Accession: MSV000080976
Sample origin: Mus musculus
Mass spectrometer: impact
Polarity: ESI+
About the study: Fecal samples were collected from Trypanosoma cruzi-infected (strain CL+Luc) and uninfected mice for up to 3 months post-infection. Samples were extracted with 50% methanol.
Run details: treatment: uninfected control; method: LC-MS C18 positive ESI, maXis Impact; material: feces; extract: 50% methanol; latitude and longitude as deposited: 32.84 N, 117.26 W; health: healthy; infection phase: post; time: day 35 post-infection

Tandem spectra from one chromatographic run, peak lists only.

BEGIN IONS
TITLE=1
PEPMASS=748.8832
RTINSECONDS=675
117.094 559
157.127 360
175.136 360
389.251 320
405.249 439
409.265 380
438.294 473
447.296 363
467.307 318
475.306 306
496.329 327
505.337 420
563.385 327
621.410 393
637.413 330
679.462 390
686.801 732
687.136 853
687.472 603
701.482 411
701.818 790
702.148 464
702.485 357
737.506 350
745.172 770
745.501 821
745.838 999
746.175 401
END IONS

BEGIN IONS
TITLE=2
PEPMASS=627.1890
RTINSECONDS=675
158.966 924
395.257 942
624.435 735
625.438 999
END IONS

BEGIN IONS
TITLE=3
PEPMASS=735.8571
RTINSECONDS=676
99.084 209
117.093 184
313.196 225
371.244 170
380.245 183
389.250 218
395.254 243
409.266 226
419.262 181
424.274 180
438.293 319
447.293 262
453.294 507
467.311 185
467.817 184
477.300 208
482.315 274
496.332 213
511.837 185
525.352 178
569.373 173
621.419 217
679.456 227
686.804 541
687.139 999
687.474 661
687.805 255
709.468 202
END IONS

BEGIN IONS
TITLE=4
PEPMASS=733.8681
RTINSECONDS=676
115.079 179
117.094 168
175.136 144
233.181 148
380.250 144
389.253 142
395.255 120
409.266 231
424.269 140
438.288 123
453.798 122
467.311 221
477.303 145
482.311 124
496.330 169
505.338 127
511.340 116
540.355 122
598.904 130
679.455 137
686.804 759
687.138 999
687.475 583
687.807 198
688.140 120
730.824 279
731.163 168
731.501 235
END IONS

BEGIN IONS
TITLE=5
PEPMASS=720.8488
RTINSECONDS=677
108.091 103
117.094 134
132.106 238
137.114 68
175.136 87
186.127 79
389.253 79
409.774 67
438.285 71
447.297 160
448.302 79
505.334 88
525.355 81
621.425 74
686.805 92
701.478 871
701.812 999
702.150 581
702.484 373
702.795 85
716.824 87
717.164 258
717.500 176
717.822 89
718.475 277
718.730 237
718.975 161
719.227 225
END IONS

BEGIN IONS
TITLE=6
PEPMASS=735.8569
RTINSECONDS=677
117.094 437
366.234 330
389.253 348
395.255 363
424.273 453
438.288 309
447.293 434
453.294 620
467.308 460
482.317 508
505.335 452
511.339 454
525.351 309
540.359 288
563.376 298
569.380 333
679.456 338
686.802 829
687.140 999
687.476 543
687.812 304
709.468 362
END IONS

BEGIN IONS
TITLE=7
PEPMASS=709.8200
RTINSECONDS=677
686.804 928
687.055 41
687.141 999
687.474 763
687.808 371
688.144 152
688.476 64
706.152 95
706.487 195
706.819 166
707.155 72
707.475 78
707.719 104
707.972 84
708.226 42
END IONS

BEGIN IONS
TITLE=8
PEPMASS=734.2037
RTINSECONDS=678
117.093 200
380.245 158
389.252 177
424.277 200
438.287 262
447.295 287
453.297 238
453.801 175
467.314 213
482.312 250
505.335 237
511.339 180
540.359 165
563.381 178
679.457 208
686.807 933
687.139 999
687.474 478
687.808 241
709.474 165
730.834 170
731.162 261
731.513 189
731.835 186
END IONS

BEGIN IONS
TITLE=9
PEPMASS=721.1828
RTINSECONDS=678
86.100 149
108.089 109
115.079 105
117.095 205
132.105 209
175.135 105
380.252 101
389.249 97
409.269 139
409.768 96
431.282 101
447.293 127
505.338 157
554.882 105
563.380 168
621.419 99
679.457 103
687.140 142
701.482 792
701.813 999
702.149 522
702.477 130
717.495 95
718.478 187
718.725 364
718.979 203
719.231 146
719.489 123
END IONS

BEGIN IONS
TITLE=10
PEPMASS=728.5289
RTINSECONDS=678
117.095 379
366.231 323
380.246 199
389.254 212
395.253 367
409.268 282
409.776 225
419.262 191
424.273 495
438.289 349
447.295 210
453.297 545
453.794 211
482.315 293
482.818 201
511.339 374
511.838 225
525.353 241
540.353 252
569.374 222
686.806 999
687.137 957
687.476 701
687.806 295
702.151 256
702.483 228
706.480 220
706.819 223
END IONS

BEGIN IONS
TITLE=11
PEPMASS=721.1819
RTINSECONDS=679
117.094 526
132.105 458
175.136 187
233.178 223
344.215 184
373.234 256
389.252 267
402.262 203
409.268 199
431.282 219
447.287 251
460.303 206
467.308 172
489.322 245
489.828 168
505.334 295
518.342 227
563.374 216
621.421 170
679.462 176
686.805 166
701.480 967
701.810 999
702.144 595
718.481 276
718.722 422
718.980 503
719.228 278
END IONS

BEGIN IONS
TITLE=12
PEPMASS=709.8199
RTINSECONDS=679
686.804 864
687.139 999
687.473 627
687.808 360
688.143 122
688.477 75
706.152 257
706.487 547
706.821 412
707.157 161
707.481 126
707.721 104
707.813 32
707.972 84
708.223 46
END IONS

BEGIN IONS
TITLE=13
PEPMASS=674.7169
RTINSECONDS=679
108.090 609
115.081 356
117.094 932
137.110 459
157.126 247
166.131 389
175.136 464
233.180 472
255.155 230
291.223 248
313.198 386
331.210 274
351.229 303
371.239 239
380.251 309
389.252 735
409.269 946
438.291 611
447.293 999
467.312 670
496.330 649
505.334 809
525.353 318
554.370 253
563.375 368
583.398 233
621.422 576
671.193 236
END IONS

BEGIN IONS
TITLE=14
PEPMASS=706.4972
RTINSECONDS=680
438.292 31
686.805 999
687.139 957
687.474 569
687.810 273
688.141 93
702.822 82
702.979 57
703.151 46
703.225 88
703.481 94
703.726 54
END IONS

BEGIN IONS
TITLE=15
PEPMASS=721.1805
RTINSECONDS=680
117.094 819
132.104 726
157.126 536
373.243 529
375.238 586
389.252 474
402.260 478
409.265 649
431.277 584
433.284 624
438.289 852
447.294 594
460.306 476
467.313 711
467.817 458
496.332 589
505.332 574
518.341 471
525.353 468
547.362 583
563.377 588
621.423 653
701.479 786
701.815 999
702.148 484
718.724 754
718.974 486
719.232 579
END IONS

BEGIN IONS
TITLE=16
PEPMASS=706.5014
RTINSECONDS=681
117.094 33
389.251 34
409.271 35
438.793 33
447.292 42
467.310 34
505.338 46
525.350 32
686.805 999
687.138 981
687.475 604
687.810 211
688.143 95
688.473 37
702.821 105
702.976 50
703.150 51
703.230 101
703.480 110
703.727 59
703.974 30
END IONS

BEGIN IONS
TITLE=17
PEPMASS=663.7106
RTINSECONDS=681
133.088 441
158.965 492
184.889 431
446.290 528
460.291 512
468.307 482
482.813 497
504.331 416
548.356 396
660.187 999
660.450 882
661.405 710
661.439 689
END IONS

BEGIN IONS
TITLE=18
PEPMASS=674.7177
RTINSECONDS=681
87.049 376
99.085 355
108.089 729
115.079 344
117.095 950
157.124 349
166.133 428
175.138 340
233.177 655
313.200 376
351.225 345
371.246 316
380.244 428
389.252 757
409.271 524
409.772 428
429.285 594
438.290 999
438.788 345
447.301 730
467.315 520
467.811 383
495.331 321
496.331 490
505.338 558
525.350 310
563.374 556
621.422 423
END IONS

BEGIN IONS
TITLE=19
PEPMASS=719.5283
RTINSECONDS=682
175.134 470
380.249 427
389.249 657
402.765 368
409.273 404
431.282 676
431.786 401
433.278 476
438.286 588
447.297 648
460.303 583
467.309 614
489.323 803
505.337 456
518.345 414
547.367 476
621.417 605
665.442 483
679.461 513
680.458 370
716.160 696
716.487 999
716.825 506
717.152 427
END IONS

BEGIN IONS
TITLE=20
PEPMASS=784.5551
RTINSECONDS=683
99.087 206
117.095 208
380.254 228
431.276 277
460.298 223
475.302 208
482.308 320
491.320 279
496.321 253
497.321 307
555.365 249
584.892 219
641.421 215
679.472 211
686.810 573
687.140 578
687.471 460
706.483 333
720.828 711
721.165 735
721.502 604
735.506 756
735.847 999
736.171 664
736.505 314
737.497 268
764.845 249
765.184 376
END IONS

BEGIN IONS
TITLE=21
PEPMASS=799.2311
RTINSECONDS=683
115.080 364
380.249 545
381.245 335
409.269 329
432.272 509
438.294 354
460.298 338
467.310 609
468.307 358
519.833 448
525.357 632
548.349 374
686.806 964
687.134 442
687.477 474
706.157 396
720.829 999
721.155 805
721.504 709
735.845 641
736.179 612
750.508 454
750.850 587
784.199 570
784.521 396
784.877 348
795.545 557
796.547 438
END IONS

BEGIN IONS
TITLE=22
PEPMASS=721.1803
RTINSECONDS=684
99.084 584
117.094 814
175.136 591
373.241 590
389.254 625
402.263 863
409.270 768
431.281 812
438.289 577
447.294 696
460.304 999
467.311 914
489.320 616
491.322 739
496.331 835
518.350 599
547.365 640
665.446 687
679.462 634
END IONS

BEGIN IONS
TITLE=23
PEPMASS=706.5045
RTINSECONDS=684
117.094 230
157.107 138
175.136 131
380.248 162
389.253 181
409.268 178
438.289 318
438.791 129
447.295 195
467.311 242
467.812 136
496.331 249
505.339 165
525.350 122
554.372 126
563.383 190
621.423 186
679.454 178
686.806 999
687.139 971
687.475 526
687.807 244
702.807 111
702.978 107
703.227 271
703.479 270
703.727 108
703.978 112
END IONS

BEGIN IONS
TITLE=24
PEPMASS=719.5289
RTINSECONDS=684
99.083 469
117.095 541
375.238 476
402.256 563
402.761 633
409.268 847
431.281 871
438.289 999
447.296 661
460.302 943
460.805 592
467.308 831
489.321 974
496.326 568
505.336 466
518.348 725
525.349 466
554.872 596
576.383 498
607.401 617
665.442 645
679.461 788
716.159 793
716.489 695
716.827 573
END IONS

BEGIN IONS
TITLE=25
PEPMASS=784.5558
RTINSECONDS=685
117.094 267
380.247 256
388.245 186
409.267 203
439.279 228
447.296 192
453.296 230
468.297 223
468.799 245
497.323 528
505.341 186
526.343 283
554.370 214
584.379 186
686.802 296
687.136 221
706.155 584
706.473 312
706.825 407
720.831 920
721.162 999
721.495 552
721.825 287
735.503 349
735.835 561
736.172 256
737.494 265
769.524 190
END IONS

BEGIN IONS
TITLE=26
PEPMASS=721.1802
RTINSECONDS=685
373.240 727
389.255 690
402.260 977
409.268 719
431.282 999
438.293 944
447.293 729
460.300 931
467.312 788
489.323 744
496.330 693
505.335 726
518.346 848
665.442 630
706.156 744
END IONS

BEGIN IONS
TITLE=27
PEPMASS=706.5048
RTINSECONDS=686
117.094 452
313.201 336
351.225 407
380.249 515
389.252 491
409.270 670
409.767 272
438.289 999
447.294 600
467.313 817
467.812 308
496.331 739
496.836 349
505.332 503
525.354 382
525.851 264
554.379 320
563.379 562
621.417 395
679.462 612
680.466 278
686.806 783
687.138 880
687.476 507
703.224 321
703.471 442
END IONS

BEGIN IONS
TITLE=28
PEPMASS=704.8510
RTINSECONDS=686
117.094 226
313.199 253
351.226 214
380.251 303
389.251 435
409.268 359
438.290 445
438.793 175
447.296 423
467.311 422
496.331 509
496.834 248
505.338 354
525.352 343
554.373 292
563.380 279
621.420 328
679.464 369
686.805 336
687.142 385
687.470 213
701.478 545
701.816 999
702.149 605
702.489 293
702.816 208
702.975 293
703.224 340
END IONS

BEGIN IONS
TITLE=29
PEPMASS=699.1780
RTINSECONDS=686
117.095 395
175.135 299
331.213 206
351.230 275
371.243 240
380.250 471
389.253 562
409.269 881
409.767 311
438.293 999
438.794 470
447.295 789
467.312 924
467.811 448
496.334 593
496.836 292
505.337 419
525.355 545
525.858 348
554.371 259
563.373 226
583.391 250
621.420 218
679.460 321
696.464 297
696.712 463
696.964 415
697.221 280
END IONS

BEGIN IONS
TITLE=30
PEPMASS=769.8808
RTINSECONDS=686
117.094 204
175.137 168
388.246 141
389.246 144
417.267 157
424.272 149
446.284 154
482.309 144
504.329 147
505.341 163
533.347 178
554.370 154
562.367 165
679.465 201
706.154 657
706.485 512
706.826 264
707.150 131
720.826 563
721.163 999
721.504 468
721.829 418
722.167 138
750.183 240
750.518 305
753.506 127
764.961 147
767.527 210
END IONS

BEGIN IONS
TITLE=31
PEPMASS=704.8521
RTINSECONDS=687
117.094 418
175.136 311
371.240 325
380.250 471
389.253 428
409.267 648
409.771 376
438.290 837
438.792 345
447.294 662
467.309 767
467.816 345
496.331 655
496.833 427
505.336 711
506.342 319
525.352 455
554.374 303
554.877 342
563.375 504
621.419 648
679.461 628
686.804 423
687.143 425
701.477 486
701.813 999
702.150 609
703.223 446
END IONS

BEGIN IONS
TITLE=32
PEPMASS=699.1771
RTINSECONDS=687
117.094 385
175.135 331
233.176 243
313.201 293
331.213 271
351.228 527
380.247 623
380.750 267
389.253 628
409.270 999
409.771 335
438.290 869
438.793 511
447.297 748
467.311 982
467.812 493
496.332 991
496.837 334
505.339 294
525.354 562
525.856 321
554.375 410
563.379 244
583.394 261
679.459 281
696.465 299
696.717 423
696.968 300
END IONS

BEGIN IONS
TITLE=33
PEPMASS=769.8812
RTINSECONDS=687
117.092 176
175.131 218
226.951 177
387.239 173
409.270 338
417.260 252
438.293 289
446.787 267
453.295 197
467.310 243
482.316 172
504.328 198
511.339 161
525.355 257
533.844 170
562.372 187
621.416 249
679.456 219
706.153 855
706.484 502
706.825 475
707.152 191
720.829 830
721.166 750
721.499 999
721.836 366
722.166 205
737.508 194
END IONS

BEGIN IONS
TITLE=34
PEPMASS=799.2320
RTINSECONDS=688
158.969 218
403.249 221
409.261 263
438.283 202
548.853 231
706.160 855
706.492 999
706.820 943
707.149 284
707.491 250
720.829 709
721.107 204
721.164 683
721.503 853
721.827 266
735.845 250
754.861 287
769.522 303
769.863 587
770.196 528
784.202 438
784.558 250
795.541 247
END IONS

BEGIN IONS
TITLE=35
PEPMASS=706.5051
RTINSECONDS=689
117.094 496
175.136 476
380.246 435
389.252 528
409.270 862
438.290 999
438.790 465
447.295 721
467.311 846
467.812 476
496.332 885
496.836 414
505.335 561
525.354 631
563.378 528
621.420 586
679.460 947
END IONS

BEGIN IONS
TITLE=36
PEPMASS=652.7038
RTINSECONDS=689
409.761 647
547.369 668
649.382 546
649.443 999
650.419 661
END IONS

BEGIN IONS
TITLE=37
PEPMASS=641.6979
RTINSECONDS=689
175.139 999
447.298 879
639.403 858
END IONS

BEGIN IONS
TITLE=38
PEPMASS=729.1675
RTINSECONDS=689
706.152 768
706.487 999
706.821 571
707.158 297
707.490 123
707.826 51
711.234 31
726.161 37
END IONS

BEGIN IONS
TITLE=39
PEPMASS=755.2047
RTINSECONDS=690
132.104 260
157.126 87
175.134 84
366.735 85
438.291 84
453.296 85
467.308 104
482.315 83
496.336 95
505.337 117
511.337 147
511.842 85
525.342 114
540.360 79
621.417 83
679.458 86
706.153 793
706.489 999
706.823 731
707.155 514
707.495 152
721.154 102
735.502 363
735.836 446
736.178 181
736.522 163
737.505 129
751.500 77
END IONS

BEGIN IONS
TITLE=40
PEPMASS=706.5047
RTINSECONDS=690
117.094 485
380.247 782
389.252 620
409.269 999
438.291 757
438.790 488
447.294 795
467.311 903
467.814 440
496.332 839
505.336 525
525.352 526
563.377 515
621.420 732
679.458 676
END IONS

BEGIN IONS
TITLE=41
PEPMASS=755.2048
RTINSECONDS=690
108.090 127
117.094 133
337.211 90
389.248 160
395.254 135
396.255 90
409.268 169
424.277 138
438.281 106
447.292 94
453.295 163
467.313 187
482.317 109
511.335 143
540.358 111
569.381 97
651.429 114
706.152 850
706.489 999
706.821 708
707.158 315
707.495 260
735.503 113
735.830 274
736.176 148
737.503 217
751.513 87
753.521 92
END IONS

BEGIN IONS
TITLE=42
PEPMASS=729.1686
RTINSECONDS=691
706.153 850
706.488 999
706.822 642
707.157 268
707.491 121
707.827 59
725.835 42
END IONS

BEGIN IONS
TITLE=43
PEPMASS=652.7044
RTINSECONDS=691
349.186 503
431.788 528
613.411 484
649.129 999
649.441 662
650.424 726
END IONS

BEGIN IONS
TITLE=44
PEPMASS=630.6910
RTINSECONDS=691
115.078 999
END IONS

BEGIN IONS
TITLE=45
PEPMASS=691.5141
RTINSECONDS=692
87.049 85
99.083 50
108.090 184
115.077 66
117.095 130
137.112 67
157.126 76
166.132 69
175.137 83
233.179 62
291.220 41
331.218 43
389.256 42
447.300 62
505.337 85
563.374 87
621.421 86
679.454 46
687.479 52
687.806 119
688.149 95
688.466 67
688.961 636
689.212 999
689.304 38
689.464 918
689.713 459
689.965 211
END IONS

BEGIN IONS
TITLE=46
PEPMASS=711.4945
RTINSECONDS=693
402.263 70
409.267 47
431.283 33
438.287 44
447.295 42
460.308 41
467.312 31
496.835 34
518.346 31
525.358 31
621.420 38
687.137 41
706.487 45
706.813 54
707.156 92
707.490 294
707.824 999
708.158 334
708.493 96
END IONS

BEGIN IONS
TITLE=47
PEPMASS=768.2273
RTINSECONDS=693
233.177 200
380.250 235
388.247 241
409.267 260
417.265 245
438.287 277
446.287 254
446.787 196
467.314 232
467.808 177
475.311 201
475.817 213
489.326 203
496.334 190
504.330 303
505.331 256
533.349 192
706.155 589
706.484 999
706.820 511
707.159 294
720.829 294
721.171 358
721.497 436
721.829 261
764.517 320
764.854 322
765.554 212
END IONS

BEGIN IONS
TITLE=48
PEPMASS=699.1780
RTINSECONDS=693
117.095 297
175.137 331
186.128 318
313.200 320
331.211 215
351.226 289
371.240 323
380.250 608
380.751 317
389.252 499
409.269 889
409.771 365
438.290 999
438.792 324
439.295 212
447.294 643
467.313 902
467.814 438
496.331 829
496.834 325
505.336 453
525.352 650
525.855 394
554.376 369
554.878 250
563.375 265
621.422 343
679.458 297
END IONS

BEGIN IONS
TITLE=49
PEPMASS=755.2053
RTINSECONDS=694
366.233 172
409.275 170
424.271 179
447.296 203
453.297 235
467.311 272
482.319 278
482.826 176
496.332 215
511.341 208
511.839 181
679.455 187
706.153 787
706.490 999
706.819 813
707.156 298
707.499 207
737.507 219
END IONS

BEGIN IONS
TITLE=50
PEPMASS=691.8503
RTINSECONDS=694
99.085 40
108.090 51
117.095 55
137.110 40
157.127 33
166.129 40
175.137 79
255.160 32
447.293 54
505.339 50
563.376 37
621.420 32
677.954 56
678.218 46
679.456 38
688.866 37
688.961 725
689.128 37
689.212 999
689.465 878
689.714 580
689.912 36
689.964 197
690.212 95
END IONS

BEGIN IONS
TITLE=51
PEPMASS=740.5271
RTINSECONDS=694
115.076 79
117.094 123
132.106 305
186.129 76
380.249 124
389.251 135
409.271 93
447.297 131
460.302 91
467.312 186
467.810 79
496.331 166
505.339 102
525.348 140
621.412 77
689.466 75
706.153 97
706.489 117
706.817 102
720.830 922
721.164 999
721.495 565
721.832 436
721.993 101
722.170 117
736.844 115
737.518 201
738.499 154
END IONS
